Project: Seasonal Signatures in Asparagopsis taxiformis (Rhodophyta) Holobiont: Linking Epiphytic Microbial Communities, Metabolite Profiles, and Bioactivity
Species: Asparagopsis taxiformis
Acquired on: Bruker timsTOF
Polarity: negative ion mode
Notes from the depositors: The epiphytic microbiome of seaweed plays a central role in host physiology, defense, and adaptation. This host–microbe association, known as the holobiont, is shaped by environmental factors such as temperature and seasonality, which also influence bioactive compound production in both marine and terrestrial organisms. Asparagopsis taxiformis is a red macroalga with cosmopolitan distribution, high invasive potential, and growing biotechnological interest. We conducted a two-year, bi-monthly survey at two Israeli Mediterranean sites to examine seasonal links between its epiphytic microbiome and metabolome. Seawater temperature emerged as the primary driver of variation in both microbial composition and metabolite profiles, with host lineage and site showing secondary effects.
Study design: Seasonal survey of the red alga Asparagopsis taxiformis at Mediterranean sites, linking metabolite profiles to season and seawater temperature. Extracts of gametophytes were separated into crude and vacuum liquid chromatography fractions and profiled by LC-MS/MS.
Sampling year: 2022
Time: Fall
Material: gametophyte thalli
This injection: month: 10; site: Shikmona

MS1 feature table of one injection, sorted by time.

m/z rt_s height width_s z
562.448 614 1.2e3 8 -
365.343 616 1.9e3 9 -
421.149 616 1.8e3 43 -
429.213 616 1.7e3 13 -
851.489 618 2.8e3 32 -
809.537 618 1.6e3 23 -
733.504 620 2.4e3 19 -
889.463 620 2.3e3 28 -
809.543 620 1.5e3 13 -
395.389 622 2.2e3 39 -
641.306 624 1.8e3 15 -
367.262 624 1.8e3 53 -
199.170 624 1.8e3 81 -
689.316 624 1.2e3 21 -
718.607 624 1.2e3 9 -
679.277 626 1.8e3 100 -
775.556 626 1.7e3 11 -
789.571 627 2.3e3 22 1
847.562 627 2.2e3 7 -
489.381 627 1.2e3 22 -
297.048 629 2.9e3 7 -
905.439 629 2.7e3 7 -
352.206 629 1.5e3 15 -
487.366 629 1.4e3 22 -
378.296 629 1.2e3 47 -
975.625 631 2.5e3 9 -
433.263 631 1.7e3 67 -
236.106 631 1.3e3 43 -
662.326 633 2.7e3 15 -
451.452 633 2.1e3 69 -
282.252 633 1.5e3 26 -
695.474 633 1.3e3 17 -
913.503 633 1.3e3 11 -
171.103 633 1.3e3 28 -
523.392 637 2.5e3 111 -
523.336 637 1.3e3 24 -
198.898 639 2.4e3 51 -
973.511 639 2.1e3 19 -
365.285 640 2.0e3 13 -
172.911 640 2.0e3 49 -
861.575 640 1.9e3 8 -
345.284 640 1.8e3 35 -
549.423 640 1.8e3 83 -
276.875 640 1.5e3 41 -
759.618 642 3.0e3 72 1
311.296 642 1.4e3 8 -
359.262 642 1.3e3 15 -
383.175 644 2.4e3 97 -
611.383 644 2.0e3 49 -
144.965 644 1.9e3 109 -
198.840 644 1.3e3 11 -
994.486 644 1.1e3 17 -
299.045 646 3.0e3 92 -
761.500 646 3.0e3 11 -
357.320 646 2.7e3 52 -
909.391 646 2.3e3 8 -
502.419 646 1.8e3 62 -
517.284 646 1.8e3 28 -
751.536 646 1.7e3 36 -
365.219 648 2.7e3 54 -
425.185 648 2.5e3 72 -
714.624 648 2.4e3 28 -
755.528 648 2.2e3 52 1
540.328 648 1.6e3 53 -
556.305 648 1.2e3 15 -
585.361 650 2.6e3 67 -
311.117 650 2.5e3 69 -
718.942 650 2.3e3 9 -
718.728 650 2.2e3 13 -
718.691 650 2.2e3 11 3
1211.753 650 1.9e3 9 1
446.242 650 1.7e3 62 -
174.078 650 1.7e3 18 -
612.386 650 1.6e3 24 -
705.476 650 1.5e3 13 -
555.309 650 1.4e3 19 -
671.298 650 1.4e3 26 -
705.102 650 1.2e3 8 -
719.077 652 3.0e3 13 -
700.609 652 2.9e3 30 -
762.579 652 2.7e3 69 1
718.862 652 2.7e3 11 3
719.642 652 2.6e3 11 -
718.961 652 2.6e3 15 -
718.995 652 2.4e3 9 -
718.760 652 2.4e3 9 3
719.813 652 2.2e3 13 -
718.791 652 2.2e3 11 -
719.951 652 2.1e3 11 -
719.894 652 2.0e3 13 -
562.440 652 1.8e3 43 -
228.833 652 1.8e3 96 -
121.030 652 1.7e3 26 -
618.283 652 1.6e3 8 -
696.616 652 1.5e3 9 -
657.335 652 1.4e3 36 -
435.297 652 1.4e3 13 -
724.502 652 1.3e3 13 -
704.845 652 1.2e3 9 -
671.352 652 1.2e3 15 -
732.331 654 2.7e3 42 -
845.636 654 2.6e3 39 1
719.174 654 2.5e3 13 2
718.893 654 2.2e3 13 -
719.790 654 2.1e3 9 -
719.876 654 2.1e3 9 3
669.605 654 2.1e3 46 -
765.555 654 1.8e3 31 -
647.307 654 1.8e3 38 -
419.302 654 1.7e3 23 -
657.459 654 1.7e3 44 -
455.271 654 1.6e3 56 -
554.363 654 1.5e3 31 -
421.281 654 1.5e3 32 -
899.476 656 3.0e3 13 -
515.282 656 2.5e3 71 -
773.632 656 2.3e3 55 -
945.477 656 2.2e3 18 -
591.338 656 2.2e3 62 -
443.142 656 2.2e3 81 -
993.479 656 2.0e3 30 -
1035.377 656 1.7e3 24 -
691.520 656 1.6e3 38 -
666.303 656 1.6e3 13 -
237.099 657 2.3e3 94 -
170.845 657 2.3e3 84 -
531.373 657 2.3e3 63 -
477.387 657 2.0e3 68 -
569.283 657 1.9e3 41 -
625.400 657 1.7e3 40 -
127.001 657 1.7e3 65 -
731.437 657 1.6e3 51 -
239.094 657 1.4e3 45 -
653.358 657 1.4e3 20 -
755.426 657 1.4e3 20 -
145.032 657 1.3e3 24 -
839.586 657 1.3e3 19 -
833.677 659 2.9e3 95 -
418.343 659 2.7e3 67 -
537.395 659 2.6e3 76 -
799.557 659 2.1e3 36 -
627.519 659 1.6e3 30 -
290.776 659 1.5e3 15 -
606.449 659 1.4e3 29 -
873.504 661 2.7e3 20 1
724.456 661 2.4e3 112 1
760.512 661 2.0e3 38 1
645.514 661 1.8e3 81 -
332.289 661 1.8e3 42 -
187.877 661 1.8e3 35 -
123.902 661 1.6e3 30 -
308.198 661 1.2e3 19 -
755.566 663 2.4e3 24 -
487.269 663 1.9e3 62 -
277.182 663 1.6e3 18 -
172.911 663 1.6e3 19 -
367.162 665 2.7e3 59 -
141.017 665 2.6e3 62 -
174.841 665 2.4e3 70 -
798.556 665 2.2e3 38 -
506.898 665 2.0e3 7 -
129.056 665 1.4e3 31 -
421.149 665 1.4e3 25 -
253.093 666 3.0e3 47 -
669.301 666 2.7e3 34 1
985.415 666 2.3e3 8 -
709.490 666 2.0e3 37 -
779.574 666 1.5e3 35 -
363.185 668 2.7e3 111 -
101.924 668 2.2e3 33 -
132.923 668 1.6e3 17 -
937.408 668 1.6e3 6 -
198.840 668 1.3e3 15 -
575.432 669 1.7e3 7 -
769.487 669 1.2e3 20 -
302.988 671 2.2e3 10 -
196.843 671 2.1e3 56 -
221.155 671 1.5e3 67 -
125.900 671 1.2e3 9 -
171.103 672 1.4e3 19 -
455.271 672 1.2e3 5 -
950.469 673 2.2e3 13 1
1031.426 673 2.0e3 13 -
131.944 673 1.8e3 33 -
749.540 675 2.1e3 25 1
556.301 679 2.8e3 11 -
405.036 679 2.4e3 12 -
332.296 679 2.1e3 8 -
536.294 679 1.6e3 6 -
666.302 680 1.8e3 6 -
305.003 680 1.8e3 9 -
214.859 680 1.6e3 17 -
199.851 680 1.2e3 16 -
858.487 681 1.7e3 24 -
566.478 684 1.5e3 7 -
896.463 685 1.4e3 17 -
983.416 685 1.0e3 8 -
674.289 686 1.3e3 7 -
973.385 688 1.2e3 10 -
997.431 689 1.7e3 18 -
973.566 690 2.2e3 9 -
937.590 690 1.6e3 4 -
199.898 691 2.5e3 36 -
197.902 693 1.7e3 22 -
237.916 694 2.2e3 21 -
239.912 695 1.6e3 12 -
214.860 695 1.4e3 15 -
174.954 696 1.7e3 11 -
376.856 696 1.5e3 15 -
240.908 698 2.9e3 20 -
234.921 698 1.7e3 12 -
176.950 699 2.4e3 22 -
420.807 699 2.0e3 9 -
438.819 700 2.1e3 10 -
298.879 700 2.1e3 12 -
280.868 700 1.8e3 14 -
184.864 700 1.7e3 17 -
358.844 700 1.6e3 15 -
218.853 700 1.2e3 9 -
320.881 702 3.0e3 14 -
100.968 702 3.0e3 18 -
360.840 702 2.9e3 12 -
154.947 702 2.7e3 29 -
202.891 702 2.7e3 14 -
279.871 702 2.5e3 15 -
300.875 702 2.1e3 12 -
138.890 702 1.5e3 7 -
199.852 702 1.4e3 13 -
384.837 702 1.4e3 10 -
160.935 703 1.8e3 7 -
257.847 703 1.6e3 9 -
382.842 703 1.5e3 9 -
316.779 703 1.4e3 14 -
178.844 704 2.3e3 10 -
420.972 704 2.1e3 12 -
176.884 704 1.5e3 7 -
294.832 704 1.5e3 8 -
180.842 707 1.9e3 14 -
342.827 711 1.4e3 8 -
134.973 713 1.5e3 17 -
448.790 713 1.3e3 6 -
180.926 714 2.4e3 18 -
302.834 714 1.4e3 12 -
248.895 714 1.3e3 8 -
116.973 715 1.6e3 18 -
288.888 716 1.4e3 10 -
429.213 718 2.6e3 15 -
408.799 719 1.5e3 16 -
339.003 719 1.2e3 12 -
392.855 720 2.7e3 33 -
118.952 720 1.8e3 26 -
240.871 721 3.0e3 21 -
242.874 721 1.7e3 9 -
300.810 721 1.5e3 23 -
340.800 722 1.3e3 6 -
159.894 723 1.8e3 16 -
237.872 724 2.6e3 19 -
458.827 724 2.0e3 47 -
238.870 725 2.6e3 21 -
160.893 725 1.7e3 20 -
668.732 725 1.5e3 21 -
234.873 726 2.1e3 15 -
540.820 726 1.7e3 33 -
132.924 726 1.7e3 17 -
156.895 726 1.6e3 8 -
239.872 726 1.5e3 16 -
456.835 728 3.0e3 38 -
162.894 728 2.7e3 19 -
474.849 728 1.4e3 31 -
562.800 729 1.8e3 27 -
335.901 729 1.4e3 7 -
245.876 729 1.3e3 23 -
244.906 730 2.2e3 63 -
718.762 730 2.1e3 24 -
522.807 730 2.0e3 38 -
428.860 730 1.4e3 11 -
384.877 731 1.8e3 22 -
368.849 731 1.7e3 32 -
930.691 731 1.5e3 7 -
628.770 731 1.4e3 23 -
496.797 732 2.7e3 35 -
482.872 732 1.6e3 22 -
632.795 733 1.7e3 11 -
665.782 733 1.3e3 10 -
416.900 734 2.5e3 34 -
824.726 735 3.0e3 22 -
270.943 735 2.1e3 77 -
428.837 735 1.9e3 19 -
403.823 735 1.7e3 26 -
417.861 735 1.5e3 24 -
310.878 736 2.6e3 51 -
246.943 736 2.1e3 44 -
395.852 736 1.8e3 25 -
579.813 736 1.6e3 13 -
580.813 736 1.6e3 27 -
640.783 736 1.5e3 14 -
602.761 736 1.4e3 19 -
562.769 737 2.1e3 32 -
423.819 737 1.7e3 20 -
184.968 737 1.6e3 18 -
368.884 737 1.3e3 16 -
310.936 739 2.2e3 52 -
434.854 740 2.3e3 61 -
408.856 740 1.7e3 18 -
134.973 744 1.4e3 9 -
166.958 746 1.7e3 36 -
370.873 747 2.1e3 48 -
304.902 748 1.4e3 26 -
476.838 751 1.4e3 26 -
436.844 754 1.7e3 37 -
264.909 755 2.2e3 83 -
204.971 755 1.6e3 67 -
273.884 757 1.4e3 29 -
158.944 762 1.4e3 14 -
224.916 766 2.0e3 58 -
255.233 775 1.5e3 73 -
201.026 783 2.2e3 43 -
364.875 807 1.3e3 15 -
306.897 809 1.7e3 47 -
288.888 811 2.3e3 54 -
420.188 811 1.9e3 4 -
291.896 811 1.4e3 9 -
270.943 813 1.6e3 22 -
310.935 813 1.5e3 29 -
246.930 814 1.6e3 46 -
204.971 814 1.6e3 35 -
416.842 815 1.9e3 38 -
262.908 815 1.3e3 32 -
500.815 816 1.9e3 42 -
456.834 816 1.5e3 27 -
244.906 817 2.4e3 46 -
306.897 818 1.7e3 47 -
506.832 820 2.1e3 33 -
156.943 820 1.9e3 51 -
339.003 823 3.0e3 10 -
407.016 823 2.1e3 9 -
341.045 823 1.7e3 9 -
512.981 823 1.6e3 8 -
321.081 823 1.5e3 8 -
343.063 823 1.4e3 6 -
472.988 825 1.2e3 6 -
376.907 827 1.7e3 24 -
118.952 827 1.3e3 11 -
390.832 829 2.4e3 37 -
161.100 829 1.7e3 10 -
184.968 829 1.4e3 11 -
143.916 830 1.2e3 9 -
392.855 830 1.2e3 13 -
350.840 831 2.7e3 32 -
220.914 831 1.9e3 17 -
166.958 831 1.6e3 28 -
352.863 832 2.1e3 50 -
456.803 834 1.8e3 30 -
206.156 839 2.4e3 4 -
286.891 840 2.5e3 31 -
311.169 840 2.1e3 5 -
246.943 840 1.3e3 30 -
305.216 843 2.7e3 6 -
325.185 844 2.8e3 5 -
220.914 844 1.1e3 6 -
196.869 846 1.7e3 45 -
274.183 851 2.0e3 4 -
180.926 851 1.6e3 28 -
473.283 853 3.0e3 5 -
443.142 853 1.8e3 42 -
156.955 853 1.2e3 11 -
429.214 854 2.6e3 58 -
429.247 858 2.9e3 44 -
256.847 860 1.9e3 51 -
469.239 860 1.4e3 27 -
419.151 861 2.8e3 19 -
421.149 861 1.6e3 14 -
312.291 864 2.4e3 36 -
702.597 864 2.4e3 32 -
510.365 865 2.7e3 27 -
453.271 865 2.2e3 32 -
158.939 865 1.4e3 9 -
641.573 866 3.1e3 34 -
449.295 866 1.9e3 27 -
172.843 866 1.8e3 85 -
534.354 866 1.6e3 16 -
520.393 866 1.4e3 11 -
375.294 867 2.6e3 29 -
216.854 867 2.4e3 44 -
687.578 867 1.9e3 20 -
156.955 867 1.4e3 31 -
284.260 868 2.9e3 25 -
343.268 868 1.9e3 24 -
467.231 869 2.6e3 32 -
679.548 869 2.3e3 29 -
213.186 869 2.3e3 7 -
174.887 869 2.3e3 36 -
617.482 869 2.0e3 23 -
198.897 869 1.8e3 24 -
642.575 869 1.7e3 25 -
327.179 869 1.3e3 8 -
184.864 871 2.1e3 34 -
686.308 871 1.1e3 9 -
115.921 871 1.1e3 10 -
172.958 872 2.7e3 45 -
700.324 872 2.5e3 33 -
719.318 872 2.3e3 32 -
533.352 873 2.7e3 36 -
240.079 873 1.9e3 27 -
587.339 873 1.4e3 18 -
676.270 874 1.5e3 20 -
678.553 875 2.9e3 25 -
299.045 875 1.3e3 12 -
465.224 876 1.7e3 27 -
239.202 879 2.7e3 8 -
276.875 880 2.0e3 23 -
221.067 882 1.7e3 31 -
248.895 892 1.5e3 7 -
261.060 892 1.4e3 14 -
